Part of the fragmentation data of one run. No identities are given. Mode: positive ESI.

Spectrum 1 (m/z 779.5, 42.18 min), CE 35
500.3: 100,
501.2: 8,
502.6: 5,
518.3: 61,
519.4: 19,
595.4: 23,
596.5: 10,
705.6: 20

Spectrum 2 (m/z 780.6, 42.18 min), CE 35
372.3: 8,
442.3: 3,
488.2: 4,
500.4: 77,
501.4: 100,
502.5: 96,
518.2: 57,
519.3: 60,
596.7: 24,
597.4: 30,
721.3: 20

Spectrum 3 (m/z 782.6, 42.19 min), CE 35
386.2: 21,
443.5: 24,
500.3: 45,
501.2: 10,
502.3: 43,
503.6: 100,
505.3: 49,
520.6: 10,
521.5: 29,
597.5: 24,
599.5: 52,
619.8: 11,
641.5: 9,
722.4: 88,
736.7: 16

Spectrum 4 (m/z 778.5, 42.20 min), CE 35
500.3: 100,
518.3: 50,
595.2: 10,
649.4: 7

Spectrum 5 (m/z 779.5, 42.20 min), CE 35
269.6: 3,
317.4: 16,
441.5: 9,
500.4: 100,
501.2: 18,
501.8: 18,
518.3: 49,
519.3: 62

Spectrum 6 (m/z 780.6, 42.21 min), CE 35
443.5: 14,
444.4: 8,
500.3: 76,
501.3: 100,
502.4: 41,
518.3: 24,
519.3: 25,
520.3: 18,
595.4: 7,
596.9: 17,
599.2: 8

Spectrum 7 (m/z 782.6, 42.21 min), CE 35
246.5: 6,
303.2: 13,
317.3: 12,
331.1: 7,
351.3: 16,
442.3: 9,
487.3: 15,
500.1: 64,
501.5: 26,
502.4: 86,
503.3: 98,
504.6: 64,
518.1: 29,
519.3: 54,
520.3: 75,
521.4: 85,
522.2: 21,
553.0: 34,
555.5: 34,
595.5: 6,
597.5: 7,
598.6: 60,
599.5: 15,
708.2: 31,
722.1: 100,
723.0: 15,
723.6: 39,
741.5: 36

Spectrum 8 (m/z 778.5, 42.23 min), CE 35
500.3: 100,
502.5: 6,
518.1: 39

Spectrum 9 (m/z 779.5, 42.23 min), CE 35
486.5: 3,
500.3: 100,
501.3: 50,
518.4: 81,
519.2: 33,
595.3: 8,
596.2: 10,
757.9: 13

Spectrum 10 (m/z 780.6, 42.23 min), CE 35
305.3: 5,
319.7: 9,
478.5: 17,
499.8: 21,
500.6: 29,
501.3: 47,
502.4: 76,
518.2: 100,
519.2: 18,
520.4: 55,
575.7: 10,
597.6: 16,
640.6: 11,
734.5: 15

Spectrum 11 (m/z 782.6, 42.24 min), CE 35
260.2: 6,
430.1: 12,
445.1: 4,
500.1: 37,
501.5: 74,
502.4: 100,
503.2: 39,
504.8: 8,
518.0: 12,
519.3: 58,
520.1: 46,
520.8: 7,
521.4: 19,
522.2: 10,
523.4: 8,
576.4: 4,
599.0: 21,
642.0: 10,
708.6: 68,
710.2: 5,
717.4: 49,
718.1: 9,
721.3: 16,
722.5: 16,
723.4: 16,
764.3: 8

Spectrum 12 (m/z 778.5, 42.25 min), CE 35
500.3: 100,
518.1: 39,
518.7: 8,
595.4: 9,
613.4: 4

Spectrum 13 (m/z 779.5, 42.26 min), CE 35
500.2: 100,
501.5: 7,
502.6: 4,
518.3: 68,
519.5: 13,
552.0: 4,
595.1: 11,
596.4: 13

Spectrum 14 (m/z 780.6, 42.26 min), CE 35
424.5: 10,
500.3: 79,
501.3: 31,
502.4: 100,
518.1: 61,
519.1: 41,
596.5: 8,
598.8: 9,
638.4: 4,
668.5: 12,
721.3: 3

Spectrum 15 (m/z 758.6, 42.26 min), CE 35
317.5: 17,
333.5: 31,
478.2: 100,
496.4: 37,
502.1: 78,
528.3: 11,
597.3: 64,
610.1: 16,
671.6: 51,
694.4: 20,
699.3: 26,
721.3: 13,
740.6: 13

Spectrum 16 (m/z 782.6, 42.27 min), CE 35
251.5: 19,
317.0: 12,
442.3: 6,
479.3: 22,
500.6: 20,
501.4: 11,
502.6: 100,
503.5: 31,
504.4: 19,
518.0: 10,
518.9: 24,
519.5: 18,
520.4: 33,
521.7: 42,
576.4: 9,
598.5: 26,
599.4: 28,
641.3: 16,
651.5: 16,
666.2: 28,
670.3: 31,
684.2: 22,
718.7: 28,
722.6: 15,
723.7: 39,
736.3: 10,
750.4: 9,
764.1: 24

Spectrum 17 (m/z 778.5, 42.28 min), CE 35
317.5: 10,
500.4: 100,
518.4: 90,
577.4: 12,
595.3: 22,
649.9: 7

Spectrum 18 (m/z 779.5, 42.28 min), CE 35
444.0: 6,
497.3: 7,
500.3: 71,
501.1: 46,
518.3: 100,
519.3: 12,
595.6: 15,
596.7: 6

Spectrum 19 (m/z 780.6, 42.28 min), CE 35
500.5: 100,
501.5: 37,
502.3: 39,
518.6: 70,
519.3: 13,
720.3: 11,
721.5: 27

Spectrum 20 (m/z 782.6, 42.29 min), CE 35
306.8: 19,
337.4: 27,
444.1: 4,
476.9: 5,
500.0: 22,
501.2: 100,
502.2: 61,
503.1: 59,
504.5: 15,
518.4: 10,
519.5: 17,
520.4: 53,
521.2: 11,
522.1: 9,
578.0: 7,
584.4: 12,
595.5: 21,
597.6: 12,
598.7: 5,
599.5: 9,
631.4: 8,
643.0: 45,
650.0: 34,
672.2: 14,
722.5: 39,
723.3: 19

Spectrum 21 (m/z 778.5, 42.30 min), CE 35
500.4: 100,
518.4: 42,
590.0: 13,
595.4: 19

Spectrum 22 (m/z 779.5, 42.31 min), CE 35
444.3: 3,
500.3: 100,
503.6: 4,
518.2: 50,
519.3: 14,
595.7: 8

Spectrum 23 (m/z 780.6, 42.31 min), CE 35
500.5: 85,
501.2: 58,
502.4: 44,
508.3: 14,
518.3: 91,
519.5: 100,
596.0: 3,
597.2: 3,
639.5: 8,
721.5: 5

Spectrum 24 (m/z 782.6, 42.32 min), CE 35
445.2: 8,
453.2: 9,
500.3: 16,
501.2: 40,
502.4: 100,
503.3: 68,
504.2: 23,
519.8: 7,
520.9: 42,
521.8: 15,
522.4: 9,
544.4: 12,
553.5: 18,
576.2: 10,
598.5: 7,
672.1: 28,
701.4: 12,
722.6: 10,
723.5: 12,
739.2: 8,
740.6: 8

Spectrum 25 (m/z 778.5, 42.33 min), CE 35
443.9: 9,
500.2: 100,
518.5: 44,
595.7: 7,
616.6: 3,
665.6: 37

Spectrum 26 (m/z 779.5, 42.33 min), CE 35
500.5: 100,
501.2: 8,
501.9: 7,
518.3: 82,
519.4: 15

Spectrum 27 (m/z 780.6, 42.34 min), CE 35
500.5: 59,
501.3: 16,
502.4: 100,
518.2: 33,
519.3: 26,
520.5: 8,
597.4: 30,
721.3: 8

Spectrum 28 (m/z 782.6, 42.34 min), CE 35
364.3: 5,
438.2: 9,
501.8: 35,
502.5: 100,
503.2: 62,
504.2: 24,
518.6: 11,
520.1: 71,
521.4: 19,
597.2: 17,
598.8: 22,
641.4: 4,
651.0: 6,
653.7: 5,
670.0: 6,
699.2: 25,
723.9: 14,
739.4: 5

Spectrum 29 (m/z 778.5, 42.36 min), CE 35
500.3: 100,
518.3: 86

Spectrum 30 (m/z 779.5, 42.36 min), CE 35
442.4: 7,
447.5: 12,
500.3: 100,
501.4: 32,
502.5: 59,
518.2: 68,
519.7: 29,
543.4: 23,
595.5: 22,
596.5: 21

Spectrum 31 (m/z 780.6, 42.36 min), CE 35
387.1: 8,
478.5: 13,
500.3: 100,
501.5: 74,
502.5: 60,
503.4: 45,
518.2: 26,
519.8: 5,
596.3: 4,
597.4: 6,
598.0: 21,
719.2: 13

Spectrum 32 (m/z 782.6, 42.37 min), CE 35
255.4: 13,
442.4: 11,
453.5: 35,
500.2: 6,
501.3: 76,
502.7: 33,
503.4: 100,
504.4: 81,
519.2: 29,
521.5: 52,
522.7: 24,
554.0: 26,
618.4: 14,
641.2: 38,
642.7: 25,
652.4: 14,
684.7: 10,
721.8: 19,
722.5: 20,
723.3: 41,
764.6: 21,
765.3: 6

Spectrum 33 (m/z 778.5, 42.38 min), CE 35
500.3: 100,
518.3: 41,
595.5: 10

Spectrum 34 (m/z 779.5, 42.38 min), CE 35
238.3: 5,
444.4: 4,
500.4: 65,
501.5: 42,
518.4: 100,
519.4: 5,
596.3: 7

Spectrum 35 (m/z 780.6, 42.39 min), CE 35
317.6: 4,
478.3: 12,
500.4: 49,
501.3: 93,
502.3: 82,
518.4: 100,
519.5: 50,
520.4: 7,
596.7: 8,
597.6: 12,
721.3: 10

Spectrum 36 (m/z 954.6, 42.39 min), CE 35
410.2: 57,
581.3: 19,
674.4: 15,
676.3: 100,
747.6: 18,
779.1: 7,
782.6: 15,
838.3: 27,
872.7: 30

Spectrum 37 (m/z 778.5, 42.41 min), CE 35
478.4: 21,
500.4: 100,
518.4: 84,
575.4: 4,
595.6: 6,
685.7: 8,
686.9: 17

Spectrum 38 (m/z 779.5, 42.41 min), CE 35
335.6: 4,
441.3: 5,
500.4: 70,
501.6: 12,
518.3: 100,
519.3: 13,
595.9: 7

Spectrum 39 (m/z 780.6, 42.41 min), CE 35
443.6: 11,
485.5: 10,
500.3: 74,
501.3: 46,
502.3: 100,
518.2: 54,
519.3: 56,
520.1: 8,
597.0: 15,
597.6: 7,
695.5: 8,
721.4: 8

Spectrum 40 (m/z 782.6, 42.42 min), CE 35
501.1: 12,
502.4: 100,
503.4: 31,
504.4: 46,
505.4: 15,
519.3: 23,
520.6: 48,
521.3: 25,
522.3: 14,
597.4: 9,
599.5: 10,
610.3: 12,
641.2: 43,
650.6: 4,
653.3: 4,
750.2: 77

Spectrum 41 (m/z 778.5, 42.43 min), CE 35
441.3: 7,
500.4: 100,
518.2: 98,
595.4: 12,
615.6: 39

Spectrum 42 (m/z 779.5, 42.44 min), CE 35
490.8: 25,
500.4: 69,
501.3: 18,
502.4: 10,
518.3: 100,
519.5: 23,
595.3: 3,
596.2: 5,
617.3: 14

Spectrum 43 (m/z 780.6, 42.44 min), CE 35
455.6: 3,
500.3: 100,
501.5: 50,
502.5: 21,
518.4: 50,
519.4: 24,
520.1: 19,
595.2: 4,
721.1: 22

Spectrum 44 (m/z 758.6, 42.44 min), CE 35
339.3: 5,
461.4: 7,
478.3: 61,
496.2: 100,
502.2: 63,
571.5: 16,
574.6: 16,
575.6: 11,
657.7: 9,
714.3: 14,
740.0: 8

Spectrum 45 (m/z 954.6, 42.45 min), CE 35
483.2: 82,
524.0: 100,
613.6: 50,
697.7: 49,
808.6: 45

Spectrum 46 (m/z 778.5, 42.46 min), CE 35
317.2: 3,
478.5: 8,
500.2: 100,
517.9: 33,
518.6: 5

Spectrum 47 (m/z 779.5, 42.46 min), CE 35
440.6: 4,
479.0: 3,
500.2: 100,
501.1: 22,
518.2: 82,
519.4: 31,
577.2: 5,
595.4: 24,
649.8: 4,
735.4: 4

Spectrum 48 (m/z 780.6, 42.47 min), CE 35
339.1: 10,
478.7: 4,
500.6: 100,
501.6: 53,
502.4: 64,
518.1: 43,
518.8: 29,
519.8: 9,
596.5: 8,
597.8: 14,
721.7: 3

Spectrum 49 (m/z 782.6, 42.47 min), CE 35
441.3: 15,
491.9: 14,
500.7: 41,
502.3: 12,
503.4: 84,
517.9: 39,
519.3: 36,
520.3: 40,
522.6: 11,
597.6: 12,
641.4: 100,
642.3: 23,
726.2: 38,
739.5: 34,
768.8: 39

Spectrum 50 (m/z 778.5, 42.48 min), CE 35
479.2: 33,
500.3: 88,
500.9: 38,
518.2: 100,
588.7: 11,
595.3: 19

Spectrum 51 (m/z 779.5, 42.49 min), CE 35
442.3: 4,
443.7: 7,
500.4: 100,
501.4: 19,
518.3: 45,
519.4: 4

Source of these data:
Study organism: Spinacia oleracea
Instrument: LTQ-FT (Thermo Fisher Scientific)
Sample: cultivar: Kurohaminstarland; tissue: leaf; organism: Spinacia oleracea
Dataset: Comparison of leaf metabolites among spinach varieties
